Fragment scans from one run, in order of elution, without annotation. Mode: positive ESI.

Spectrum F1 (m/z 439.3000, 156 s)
mz,intensity
327.213,12
326.208,73
230.156,13
229.154,100
212.146,8
211.143,48
195.110,4
184.150,6
183.146,55
126.047,5
116.063,8
98.047,4
86.083,8
70.048,14

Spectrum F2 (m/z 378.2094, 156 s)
mz,intensity
354.165,16
316.153,27
309.144,24
267.139,20
264.129,27
230.155,24
229.153,100
212.099,87
203.063,28
201.126,16
195.072,41
184.104,54
183.119,17
175.065,48
167.076,36
157.053,33
86.083,42
70.050,37

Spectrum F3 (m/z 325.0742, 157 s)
mz,intensity
229.131,11
220.069,11
190.030,100
181.047,16
180.038,17
173.046,12
172.039,42
170.124,11
156.068,13
146.020,96
145.034,10
137.002,10
128.044,12
124.093,10
120.040,15
102.081,12
101.021,11
84.034,11

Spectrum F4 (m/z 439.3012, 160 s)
mz,intensity
326.209,12
324.229,7
230.157,4
229.153,24
212.146,10
211.143,100
184.148,7
183.147,83
116.063,13
98.049,4
86.083,9
70.050,9

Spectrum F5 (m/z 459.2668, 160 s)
mz,intensity
394.303,5
364.222,22
362.196,6
361.195,9
360.192,97
318.222,6
264.139,22
263.140,100
238.104,6
197.125,29
195.111,5
170.130,11
169.129,93
167.111,9
166.077,9
154.078,10
110.063,5
70.048,20

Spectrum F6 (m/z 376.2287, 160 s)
mz,intensity
367.988,5
264.182,5
245.119,7
230.157,27
229.153,100
218.132,5
196.114,6
189.073,5
183.143,9
169.128,10
167.086,6
166.082,5
126.047,7
125.061,7
121.071,5
120.073,37
115.081,6
70.048,19

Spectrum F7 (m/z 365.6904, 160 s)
mz,intensity
272.141,10
244.165,59
236.151,9
226.156,11
218.132,8
217.133,26
209.142,8
207.119,8
195.074,15
184.145,9
180.073,8
167.076,100
147.107,42
129.090,14
122.054,8
120.070,16
84.063,8
70.048,14

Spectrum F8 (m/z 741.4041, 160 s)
mz,intensity
741.397,66
594.317,22
513.289,25
512.292,46
484.292,69
441.246,20
399.201,38
365.221,34
337.225,81
302.158,20
268.170,20
252.134,34
245.133,21
230.111,100
211.140,33
183.144,54
155.076,27
120.082,24

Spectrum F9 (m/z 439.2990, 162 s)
mz,intensity
327.211,4
326.207,18
324.229,5
230.155,4
229.154,29
212.147,10
211.143,100
184.150,10
183.146,94
116.062,18
86.084,9
70.048,7

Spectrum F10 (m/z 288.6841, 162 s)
mz,intensity
279.072,6
252.150,6
251.148,27
233.134,7
224.156,11
223.155,54
223.074,5
206.130,13
187.036,6
178.130,75
174.046,6
159.069,6
136.072,5
116.061,19
111.060,9
110.063,100
95.047,9
70.049,12

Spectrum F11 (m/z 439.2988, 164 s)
mz,intensity
326.208,29
324.227,10
255.168,6
230.162,9
229.153,41
212.146,9
211.143,100
184.147,8
183.146,88
116.062,13
98.050,8
86.083,10
70.047,15

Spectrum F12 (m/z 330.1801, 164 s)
mz,intensity
316.166,15
298.153,64
270.157,44
245.122,25
227.099,23
217.128,54
202.104,14
199.111,32
183.106,16
169.091,100
145.075,14
141.099,82
132.074,14
120.073,24
102.042,14
84.033,26
72.067,25
70.046,17

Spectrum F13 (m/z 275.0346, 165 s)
mz,intensity
275.031,100
272.193,4
260.002,5
247.038,11
230.049,6
209.068,4
207.973,4
190.034,6
188.065,3
160.067,4
155.993,5
143.083,4
140.962,4
138.973,3
136.997,4
123.007,13
112.018,3
111.062,3

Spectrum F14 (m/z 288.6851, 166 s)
mz,intensity
252.154,5
251.153,11
224.155,7
223.154,58
206.131,7
205.140,5
179.132,13
178.130,58
155.090,5
116.062,24
111.066,12
110.063,100
95.048,4
86.081,7
70.050,6

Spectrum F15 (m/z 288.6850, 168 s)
mz,intensity
251.149,26
234.117,18
224.159,12
223.155,61
198.083,8
193.127,7
190.091,7
183.134,7
181.120,8
178.130,53
166.060,9
161.101,8
138.067,11
116.065,21
110.063,100
95.050,12
81.028,16
70.049,14

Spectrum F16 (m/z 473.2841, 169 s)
mz,intensity
360.195,5
263.137,6
249.097,5
247.049,8
245.127,6
233.165,6
230.158,25
229.154,100
218.129,7
217.131,25
215.138,5
212.103,6
192.109,5
175.132,6
169.128,5
125.068,5
122.064,5
120.076,10

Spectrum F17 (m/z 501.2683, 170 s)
mz,intensity
476.261,10
365.212,12
338.231,15
337.224,33
329.188,11
261.125,15
246.134,8
245.123,11
240.166,15
233.129,20
230.114,100
218.140,8
217.131,12
213.085,22
183.147,29
155.079,11
136.069,9
120.072,9

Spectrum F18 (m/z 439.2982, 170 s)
mz,intensity
394.189,5
376.238,4
327.208,10
326.207,70
231.153,5
229.156,100
213.125,7
212.140,5
211.139,24
199.125,5
195.107,11
183.147,27
172.108,4
167.137,6
126.045,6
116.062,8
86.080,8
70.049,9

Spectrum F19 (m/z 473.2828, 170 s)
mz,intensity
364.147,9
360.175,7
318.164,7
277.148,8
247.052,13
246.138,7
245.127,15
230.152,16
229.153,100
227.052,7
219.141,8
217.131,44
211.146,9
197.160,8
194.100,7
183.143,9
132.094,7
120.073,11

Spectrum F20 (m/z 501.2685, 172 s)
mz,intensity
415.192,12
365.215,19
337.225,53
318.150,15
301.199,17
261.122,27
252.134,20
245.130,29
240.169,16
233.124,29
230.112,100
229.098,16
217.133,29
213.085,35
183.143,40
155.077,35
136.069,21
70.051,12

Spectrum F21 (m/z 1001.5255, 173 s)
mz,intensity
1001.518,42
595.329,22
594.325,100
512.281,14
500.285,14
484.292,16
365.220,88
338.226,34
337.223,96
261.124,26
252.135,38
245.127,14
233.135,16
230.114,74
183.144,23
155.076,31
136.070,14
120.070,16

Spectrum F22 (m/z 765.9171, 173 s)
mz,intensity
594.328,9
530.295,20
365.218,15
338.230,6
337.225,17
302.149,11
245.130,7
233.128,5
230.143,4
229.153,100
217.134,4
183.145,7
155.076,25
127.080,5

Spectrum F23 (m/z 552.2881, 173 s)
mz,intensity
515.658,10
440.209,12
439.197,100
438.214,12
343.145,12
342.147,27
306.219,10
298.127,10
296.141,11
245.129,9
243.206,12
230.176,10
229.150,42
218.076,9
211.146,26
183.146,25
178.131,10
136.068,9

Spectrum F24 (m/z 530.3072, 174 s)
mz,intensity
302.152,6
284.139,7
274.152,5
230.157,16
229.155,100
155.077,36
127.080,32
70.049,5

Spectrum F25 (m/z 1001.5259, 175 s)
mz,intensity
772.410,13
595.327,29
594.325,51
530.311,11
415.196,14
408.198,14
399.211,16
390.184,16
366.219,23
365.220,100
338.228,15
337.227,92
261.118,18
252.133,39
233.128,26
230.113,55
183.138,13
155.076,19

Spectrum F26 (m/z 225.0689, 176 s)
mz,intensity
208.053,8
207.053,63
180.063,11
179.056,100
171.060,8
170.057,9
153.036,4
152.043,11

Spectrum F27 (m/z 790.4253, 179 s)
mz,intensity
627.349,6
562.263,12
530.296,6
408.193,13
384.236,25
383.230,100
337.218,6
286.176,24
270.145,9
261.125,20
245.124,8
233.125,37
230.153,5
229.153,61
217.129,10
155.078,28
136.069,7
127.079,12

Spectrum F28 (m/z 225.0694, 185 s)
mz,intensity
225.066,33
208.059,4
207.054,39
197.066,5
181.074,5
180.059,23
179.056,100
152.043,17
128.044,4

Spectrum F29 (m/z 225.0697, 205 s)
mz,intensity
208.056,5
207.053,34
197.068,6
180.059,19
179.057,100
153.040,4
152.043,7

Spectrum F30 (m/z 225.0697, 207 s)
mz,intensity
208.057,4
207.054,32
197.069,8
180.059,20
179.057,100
153.040,6
152.045,9

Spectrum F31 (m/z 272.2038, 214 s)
mz,intensity
272.201,100
270.184,29
213.106,4
210.157,5
199.098,4
186.085,8
185.075,5
184.073,22
183.065,3
178.046,4
175.060,9
172.071,18
168.073,3
160.069,4
159.063,18
158.051,6
146.049,4
145.038,4

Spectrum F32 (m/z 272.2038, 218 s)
mz,intensity
270.185,100
198.085,19
185.078,42
184.071,47
177.111,8
176.057,5
175.059,11
173.953,7
173.082,14
172.076,53
168.076,7
161.109,8
160.057,8
159.063,71
155.026,9
145.064,8
104.035,8
82.007,6

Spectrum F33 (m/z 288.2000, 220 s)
mz,intensity
286.184,93
270.184,72
226.118,14
221.079,16
198.092,42
189.073,20
188.064,20
186.057,49
184.074,31
183.065,26
175.058,25
172.067,35
162.049,19
159.063,100
155.074,22
147.055,36
145.045,19
130.057,17

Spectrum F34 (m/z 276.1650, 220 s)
mz,intensity
274.182,100
273.203,12
244.131,9
242.114,7
229.151,9
218.113,10
216.103,6
202.089,10
201.081,8
189.073,9
187.080,7
178.043,8
175.120,9
175.062,63
160.059,7
159.060,14
147.052,9
116.006,11

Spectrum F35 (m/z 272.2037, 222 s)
mz,intensity
272.205,100
270.186,60
200.104,5
189.082,3
188.071,5
186.084,7
185.080,19
184.071,34
173.076,14
172.070,9
169.086,4
168.080,6
160.068,14
159.065,42
150.857,3
145.046,4
120.048,4
116.048,3

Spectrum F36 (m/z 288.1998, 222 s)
mz,intensity
286.186,80
271.180,22
270.184,100
199.089,24
198.082,17
189.074,19
188.066,28
185.074,25
184.077,39
183.062,23
176.066,37
175.059,35
172.074,37
171.059,20
161.071,19
160.067,35
159.065,75
158.054,20

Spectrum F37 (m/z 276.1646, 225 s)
mz,intensity
276.169,14
274.178,100
273.205,8
225.030,10
205.087,12
203.093,12
202.077,12
192.056,8
189.055,7
188.068,60
186.061,9
178.029,11
176.070,10
175.059,71
161.069,12
160.071,7
159.059,9
147.063,12

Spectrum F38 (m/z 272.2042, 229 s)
mz,intensity
272.201,100
270.184,44
249.841,3
198.083,7
187.088,3
186.085,8
185.077,11
184.072,35
176.069,4
175.061,5
173.075,5
172.070,15
168.074,3
162.049,3
160.068,12
159.065,41
158.049,3
130.058,5

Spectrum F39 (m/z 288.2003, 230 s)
mz,intensity
286.183,25
271.186,21
270.185,100
199.093,10
198.088,19
188.068,9
186.079,10
185.074,14
184.072,25
175.061,24
173.076,12
172.071,21
162.049,8
160.067,10
159.064,38
147.058,10
146.052,8
130.057,8

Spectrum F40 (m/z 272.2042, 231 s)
mz,intensity
272.200,100
270.184,53
199.085,4
198.087,4
186.089,5
185.078,21
184.070,27
176.061,2
175.061,4
173.075,9
172.072,24
168.077,3
160.069,9
159.063,35
158.055,4
147.055,3
145.047,3
118.977,2

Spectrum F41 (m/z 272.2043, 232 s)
mz,intensity
270.185,100
212.111,5
198.083,5
195.017,4
188.071,4
187.097,5
186.084,15
185.076,28
184.072,56
176.052,5
175.058,8
173.077,18
172.073,26
168.077,16
160.070,14
159.064,65
145.041,4
130.057,5

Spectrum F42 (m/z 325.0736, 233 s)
mz,intensity
241.073,15
224.027,10
220.066,14
191.032,20
190.029,100
185.071,9
184.084,11
180.047,9
174.028,12
172.954,12
172.036,34
159.020,12
146.022,26
136.999,9
125.054,13
104.987,12
100.011,11
70.974,10

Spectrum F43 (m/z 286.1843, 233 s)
mz,intensity
286.181,100
210.092,12
199.091,14
198.088,52
189.075,20
188.069,19
186.051,17
185.080,14
184.073,36
183.065,20
175.059,22
174.048,15
172.071,52
171.073,11
160.067,10
159.062,40
158.053,15
146.052,13

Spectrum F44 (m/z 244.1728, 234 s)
mz,intensity
244.169,100
242.153,27
198.094,3
186.083,7
185.078,18
184.072,52
173.078,4
172.073,14
168.081,4
160.069,10
159.063,63
130.060,3

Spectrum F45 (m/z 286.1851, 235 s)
mz,intensity
226.121,30
212.104,24
210.086,21
200.091,19
198.088,73
184.071,47
183.065,46
176.061,20
175.057,100
174.054,26
172.070,48
162.050,63
160.069,21
159.062,79
158.055,38
156.076,30
147.057,19
146.050,35

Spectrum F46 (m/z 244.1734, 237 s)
mz,intensity
244.170,100
186.056,3
173.077,4
172.072,18
160.068,6
159.064,48
158.056,3

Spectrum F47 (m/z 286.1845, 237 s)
mz,intensity
268.171,21
200.073,23
199.093,38
198.088,63
188.063,36
186.057,43
185.078,22
184.070,74
176.065,27
175.061,91
172.069,24
170.099,21
162.047,22
161.065,23
159.064,100
147.060,24
133.040,19
130.060,22

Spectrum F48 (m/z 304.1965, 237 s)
mz,intensity
304.197,14
287.181,24
286.180,100
244.174,5
226.131,6
188.069,13
185.083,5
184.072,10
183.067,8
178.046,4
176.066,8
175.058,11
174.049,10
162.049,6
159.059,17
158.056,5
146.057,9
145.042,5

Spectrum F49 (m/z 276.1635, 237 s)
mz,intensity
276.160,22
274.183,63
259.964,12
202.087,41
190.038,9
189.071,14
188.067,9
186.096,11
176.063,14
175.058,100
174.045,9
172.067,9
160.039,16
159.066,20
148.059,8
147.060,18
146.053,14
93.047,11

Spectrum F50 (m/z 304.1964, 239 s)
mz,intensity
304.192,9
287.186,29
286.181,100
202.077,4
201.073,5
198.088,13
188.066,8
185.089,6
184.069,9
177.069,5
176.065,7
175.060,8
172.072,8
162.050,9
159.063,35
158.054,7
146.054,8
130.058,7

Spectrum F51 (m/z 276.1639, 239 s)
mz,intensity
276.163,18
274.181,94
273.208,13
242.110,9
216.094,10
205.088,8
202.083,11
191.050,9
189.081,27
186.090,13
176.062,29
175.057,100
173.080,23
172.062,8
160.063,15
159.064,17
147.060,30
123.108,9

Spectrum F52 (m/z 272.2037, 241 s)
mz,intensity
272.200,100
270.185,39
212.098,2
198.089,3
186.086,7
185.081,19
184.073,22
183.066,2
175.058,5
174.061,2
173.072,4
172.072,16
168.080,5
162.057,3
160.064,5
159.063,26
158.055,2
146.056,4

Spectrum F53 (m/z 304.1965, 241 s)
mz,intensity
302.183,7
287.184,20
286.181,100
228.110,5
220.123,4
216.066,6
214.093,5
202.077,5
200.061,5
198.083,11
189.073,10
188.065,12
186.054,9
176.063,10
175.060,41
174.062,7
159.055,6
146.050,14

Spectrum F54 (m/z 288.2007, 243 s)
mz,intensity
288.197,100
286.181,58
240.136,10
202.084,7
200.073,6
199.093,5
198.089,17
188.067,15
186.056,23
185.077,9
184.071,13
183.064,6
176.069,6
175.059,28
172.073,15
162.052,9
159.063,35
158.055,6

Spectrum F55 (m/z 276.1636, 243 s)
mz,intensity
274.182,64
273.205,15
266.118,6
230.120,6
202.080,13
200.106,5
192.058,5
189.071,6
188.069,16
186.092,8
178.044,9
176.064,11
175.058,100
174.053,5
162.052,5
159.064,25
147.062,13
146.059,7

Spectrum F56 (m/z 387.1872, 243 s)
mz,intensity
331.129,8
310.053,7
225.097,7
122.064,8
119.043,8
111.035,10
105.060,100
103.043,5
93.053,22
91.041,17
81.017,10

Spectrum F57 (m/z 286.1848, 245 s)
mz,intensity
286.181,100
284.206,9
212.102,11
200.067,10
199.098,18
198.088,33
188.068,19
186.068,18
185.080,11
184.071,23
183.066,9
175.061,46
173.080,10
172.071,19
162.048,24
159.063,45
158.055,13
146.052,12

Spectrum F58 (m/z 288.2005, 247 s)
mz,intensity
286.181,100
202.085,12
198.092,29
189.073,11
188.067,29
186.065,11
185.080,16
184.071,27
183.067,14
176.069,9
175.057,63
174.059,9
172.071,13
162.052,25
160.068,16
159.065,59
158.056,11
146.051,9

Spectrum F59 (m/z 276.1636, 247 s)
mz,intensity
274.182,94
273.207,8
256.168,5
216.103,6
203.086,9
202.084,16
188.069,23
186.084,8
176.063,16
175.059,100
173.080,8
172.071,12
160.063,8
159.064,25
148.066,4
147.060,14
146.055,5

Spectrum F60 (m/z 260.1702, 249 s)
mz,intensity
189.074,8
188.068,22
186.052,5
176.063,13
175.060,100
147.062,21
146.054,16

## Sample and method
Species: Pseudomonas aeruginosa
Instrument: microTOF LC
Extract: ethyl acetate/methanol
Genotype: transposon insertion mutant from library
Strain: PA14
Data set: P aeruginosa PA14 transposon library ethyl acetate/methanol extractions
